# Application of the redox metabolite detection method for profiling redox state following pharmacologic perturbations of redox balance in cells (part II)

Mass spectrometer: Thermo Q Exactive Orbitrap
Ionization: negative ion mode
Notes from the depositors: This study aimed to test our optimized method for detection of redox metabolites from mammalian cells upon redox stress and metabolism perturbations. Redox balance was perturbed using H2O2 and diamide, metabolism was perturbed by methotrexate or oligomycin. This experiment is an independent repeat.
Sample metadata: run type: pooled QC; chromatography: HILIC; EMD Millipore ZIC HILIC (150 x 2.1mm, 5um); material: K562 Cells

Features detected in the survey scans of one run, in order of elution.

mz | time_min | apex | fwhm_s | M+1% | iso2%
87.045 | 6.40 | 2.1e5 | 173 | - | -
163.025 | 6.40 | 2.0e5 | 11 | - | -
295.025 | 6.40 | 2.0e5 | 6 | - | -
424.069 | 6.40 | 1.8e5 | 6 | - | -
328.049 | 6.40 | 1.8e5 | 6 | - | -
349.126 | 6.40 | 1.6e5 | 9 | - | -
531.980 | 6.40 | 1.6e5 | 6 | - | -
253.095 | 6.40 | 1.5e5 | 3 | - | -
125.995 | 6.40 | 1.5e5 | 9 | - | -
390.038 | 6.40 | 1.4e5 | 6 | - | -
472.942 | 6.40 | 1.3e5 | 6 | - | -
241.015 | 6.40 | 1.2e5 | 5 | - | -
295.034 | 6.40 | 1.2e5 | 8 | - | -
323.062 | 6.40 | 1.2e5 | 6 | - | -
587.997 | 6.40 | 1.1e5 | 6 | - | -
426.968 | 6.40 | 1.0e5 | 6 | - | -
555.004 | 6.42 | 8.1e5 | 6 | 26 | 16
378.988 | 6.42 | 4.2e5 | 5 | - | -
368.983 | 6.42 | 2.6e5 | 8 | - | -
265.148 | 6.42 | 1.3e5 | 7 | - | -
152.989 | 6.44 | 9.3e5 | 15 | - | -
94.981 | 6.44 | 9.2e5 | 17 | - | -
111.020 | 6.44 | 7.5e5 | 6 | - | -
181.992 | 6.44 | 5.9e5 | 11 | - | -
595.976 | 6.44 | 4.3e5 | 5 | 13 | -
292.011 | 6.44 | 3.6e5 | 7 | - | -
131.010 | 6.44 | 3.4e5 | 6 | - | -
576.080 | 6.44 | 3.3e5 | 5 | 10 | -
128.073 | 6.44 | 3.1e5 | 9 | - | -
339.124 | 6.44 | 2.9e5 | 10 | - | -
521.008 | 6.44 | 2.9e5 | 5 | - | -
565.005 | 6.44 | 2.9e5 | 8 | 35 | -
347.038 | 6.44 | 2.8e5 | 6 | - | -
91.249 | 6.44 | 2.7e5 | 9 | - | -
115.040 | 6.44 | 2.6e5 | 117 | - | -
381.032 | 6.44 | 2.5e5 | 11 | - | -
291.009 | 6.44 | 2.5e5 | 6 | - | -
323.038 | 6.44 | 2.4e5 | 5 | - | -
82.030 | 6.44 | 2.1e5 | 9 | - | -
183.993 | 6.44 | 2.0e5 | 13 | - | -
123.015 | 6.44 | 1.9e5 | 11 | - | -
248.021 | 6.44 | 1.6e5 | 6 | - | -
235.171 | 6.44 | 1.4e5 | 120 | - | -
406.994 | 6.44 | 1.3e5 | 6 | - | -
291.036 | 6.44 | 1.1e5 | 9 | - | -
417.007 | 6.44 | 1.1e5 | 5 | - | -
422.231 | 6.44 | 1.0e5 | 6 | - | -
560.990 | 6.44 | 9.9e4 | 6 | - | -
503.196 | 6.44 | 9.8e4 | 6 | - | -
309.102 | 6.44 | 9.8e4 | 9 | - | -
229.003 | 6.44 | 9.2e4 | 4 | - | -
340.203 | 6.44 | 9.1e4 | 6 | - | -
389.012 | 6.46 | 4.7e5 | 9 | 11 | -
239.060 | 6.47 | 8.4e5 | 9 | 3 | -
449.970 | 6.47 | 3.1e5 | 6 | 17 | -
336.058 | 6.47 | 2.6e5 | 10 | 17 | -
240.013 | 6.47 | 2.2e5 | 7 | - | -
586.994 | 6.47 | 1.4e5 | 13 | - | -
137.025 | 6.47 | 1.3e5 | 9 | - | -
364.039 | 6.47 | 1.1e5 | 6 | - | -
419.989 | 6.47 | 1.1e5 | 5 | - | -
283.069 | 6.47 | 1.1e5 | 7 | - | -
269.249 | 6.47 | 1.1e5 | 21 | - | -
244.008 | 6.47 | 1.0e5 | 5 | - | -
390.049 | 6.47 | 9.4e4 | 7 | - | -
325.041 | 6.47 | 9.4e4 | 10 | - | -
221.082 | 6.47 | 8.5e4 | 12 | - | -
598.062 | 6.47 | 7.4e4 | 13 | - | -
298.157 | 6.47 | 7.3e4 | 5 | - | -
465.918 | 6.47 | 6.8e4 | 9 | - | -
557.985 | 6.47 | 6.6e4 | 4 | - | -
273.977 | 6.47 | 6.6e4 | 11 | - | -
245.971 | 6.47 | 6.4e4 | 7 | - | -
625.952 | 6.47 | 5.8e4 | 11 | - | -
391.034 | 6.49 | 3.0e5 | 13 | - | -
471.951 | 6.49 | 2.7e5 | 5 | - | -
144.030 | 6.51 | 5.1e5 | 11 | - | -
136.041 | 6.51 | 3.6e5 | 9 | - | -
126.020 | 6.51 | 2.5e5 | 11 | - | -
253.032 | 6.51 | 2.3e5 | 10 | - | -
273.077 | 6.51 | 1.4e5 | 8 | - | -
282.252 | 6.51 | 1.2e5 | 60 | - | -
202.120 | 6.51 | 1.2e5 | 11 | - | -
185.082 | 6.51 | 1.0e5 | 104 | - | -
183.103 | 6.51 | 9.0e4 | 52 | - | -
288.930 | 6.51 | 9.0e4 | 8 | - | -
173.057 | 6.51 | 7.6e4 | 9 | - | -
576.986 | 6.51 | 7.5e4 | 14 | - | -
220.147 | 6.51 | 7.2e4 | 14 | - | -
501.925 | 6.53 | 8.4e4 | 5 | - | -
146.966 | 6.54 | 5.7e5 | 9 | - | -
116.035 | 6.54 | 5.5e5 | 11 | - | -
74.025 | 6.54 | 2.6e5 | 11 | - | -
231.024 | 6.54 | 2.4e5 | 6 | - | -
185.112 | 6.54 | 1.9e5 | 119 | - | -
98.025 | 6.54 | 1.7e5 | 13 | - | -
168.028 | 6.54 | 1.2e5 | 11 | - | -
104.035 | 6.54 | 1.1e5 | 11 | - | -
272.026 | 6.54 | 8.4e4 | 7 | - | -
131.091 | 6.54 | 7.9e4 | 15 | - | -
169.124 | 6.54 | 6.1e4 | 61 | - | -
203.020 | 6.54 | 5.8e4 | 9 | - | -
137.036 | 6.58 | 2.3e5 | 15 | - | -
396.971 | 6.58 | 2.0e5 | 29 | - | -
163.062 | 6.58 | 2.0e5 | 20 | - | -
129.056 | 6.58 | 1.5e5 | 115 | - | -
297.071 | 6.58 | 1.4e5 | 10 | - | -
176.002 | 6.58 | 1.4e5 | 11 | - | -
394.944 | 6.58 | 8.6e4 | 33 | - | -
203.104 | 6.58 | 8.3e4 | 9 | - | -
335.063 | 6.58 | 7.5e4 | 14 | - | -
294.180 | 6.58 | 6.4e4 | 21 | - | -
203.068 | 6.62 | 8.9e5 | 13 | 8 | -
338.074 | 6.62 | 6.5e5 | 10 | 13 | 5
119.035 | 6.62 | 4.6e5 | 24 | - | -
368.030 | 6.62 | 8.1e4 | 10 | - | -
178.992 | 6.62 | 6.1e4 | 9 | - | -
226.084 | 6.64 | 2.2e5 | 13 | 11 | -
253.218 | 6.64 | 9.1e4 | 56 | - | -
111.009 | 6.65 | 8.1e5 | 50 | - | -
81.046 | 6.65 | 3.0e5 | 115 | - | -
128.031 | 6.65 | 1.8e5 | 17 | - | -
172.025 | 6.65 | 1.5e5 | 15 | - | -
317.019 | 6.65 | 1.4e5 | 8 | - | -
359.002 | 6.65 | 1.3e5 | 11 | - | -
190.010 | 6.65 | 1.3e5 | 20 | - | -
273.025 | 6.65 | 9.7e4 | 9 | - | -
213.186 | 6.65 | 8.8e4 | 104 | - | -
153.031 | 6.65 | 7.2e4 | 20 | - | -
381.970 | 6.65 | 6.8e4 | 13 | - | -
96.978 | 6.65 | 6.7e4 | 104 | - | -
248.974 | 6.65 | 6.0e4 | 11 | - | -
91.022 | 6.69 | 7.4e5 | 24 | - | -
146.082 | 6.69 | 4.0e5 | 13 | - | -
155.046 | 6.69 | 1.6e5 | 11 | - | -
189.088 | 6.69 | 1.5e5 | 11 | - | -
324.034 | 6.69 | 1.5e5 | 17 | - | -
128.041 | 6.69 | 1.3e5 | 15 | - | -
151.040 | 6.69 | 1.3e5 | 115 | - | -
342.045 | 6.69 | 1.2e5 | 14 | 5 | -
185.022 | 6.69 | 1.1e5 | 11 | - | -
217.836 | 6.69 | 9.9e4 | 11 | - | -
820.576 | 6.69 | 9.3e4 | 48 | 52 | -
268.044 | 6.69 | 8.4e4 | 18 | - | -
250.034 | 6.69 | 7.4e4 | 13 | - | -
169.087 | 6.69 | 7.1e4 | 44 | - | -
152.035 | 6.69 | 6.9e4 | 93 | - | -
301.042 | 6.69 | 6.5e4 | 10 | - | -
318.933 | 6.73 | 8.2e5 | 9 | 8 | -
387.822 | 6.73 | 4.0e5 | 12 | 7 | 49
316.740 | 6.73 | 3.2e5 | 8 | - | -
215.838 | 6.73 | 1.8e5 | 13 | - | -
318.738 | 6.73 | 1.6e5 | 7 | - | -
319.079 | 6.73 | 1.4e5 | 19 | 5 | -
293.115 | 6.73 | 1.0e5 | 13 | - | -
215.068 | 6.73 | 9.4e4 | 24 | - | -
394.088 | 6.73 | 6.0e4 | 11 | - | -
265.044 | 6.73 | 5.6e4 | 13 | - | -
280.044 | 6.75 | 8.9e4 | 20 | 5 | -
99.009 | 6.76 | 7.0e5 | 50 | - | -
259.130 | 6.76 | 4.4e5 | 12 | 12 | -
247.065 | 6.76 | 2.2e5 | 19 | 18 | -
169.098 | 6.76 | 1.5e5 | 106 | - | -
300.922 | 6.76 | 8.4e4 | 9 | - | -
172.992 | 6.76 | 8.1e4 | 11 | - | -
105.046 | 6.76 | 7.7e4 | 63 | - | -
593.961 | 6.80 | 1.9e5 | 21 | 33 | 13
149.046 | 6.80 | 1.2e5 | 15 | - | -
334.990 | 6.80 | 9.6e4 | 17 | - | -
193.036 | 6.80 | 6.2e4 | 26 | - | -
130.087 | 6.83 | 6.7e5 | 26 | - | -
180.034 | 6.83 | 5.4e5 | 15 | - | -
353.037 | 6.83 | 2.6e5 | 11 | 15 | -
235.122 | 6.83 | 2.2e5 | 101 | - | -
349.053 | 6.83 | 1.3e5 | 10 | - | -
84.009 | 6.83 | 8.6e4 | 20 | - | -
154.088 | 6.83 | 7.3e4 | 48 | - | -
274.481 | 6.83 | 7.2e4 | 10 | - | -
275.013 | 6.85 | 2.0e5 | 7 | - | -
308.981 | 6.85 | 7.1e4 | 4 | - | -
275.980 | 6.85 | 6.7e4 | 7 | - | -
608.976 | 6.85 | 6.6e4 | 10 | - | -
586.994 | 6.85 | 5.6e4 | 4 | - | -
111.009 | 6.87 | 9.5e5 | 22 | - | -
121.030 | 6.87 | 9.2e5 | 54 | - | -
85.030 | 6.87 | 8.3e5 | 37 | - | -
157.026 | 6.87 | 1.8e5 | 13 | - | -
372.061 | 6.87 | 1.4e5 | 9 | 24 | -
122.968 | 6.87 | 1.0e5 | 43 | - | -
354.051 | 6.87 | 9.1e4 | 10 | - | -
113.036 | 6.87 | 7.3e4 | 13 | - | -
228.013 | 6.87 | 7.0e4 | 8 | - | -
143.046 | 6.87 | 7.0e4 | 15 | - | -
284.268 | 6.87 | 6.5e4 | 35 | - | -
171.041 | 6.87 | 6.4e4 | 20 | - | -
425.106 | 6.87 | 6.4e4 | 16 | - | -
233.078 | 6.89 | 1.3e5 | 12 | - | -
192.034 | 6.91 | 2.4e5 | 24 | - | -
159.066 | 6.91 | 2.3e5 | 15 | - | -
170.997 | 6.91 | 2.0e5 | 15 | - | -
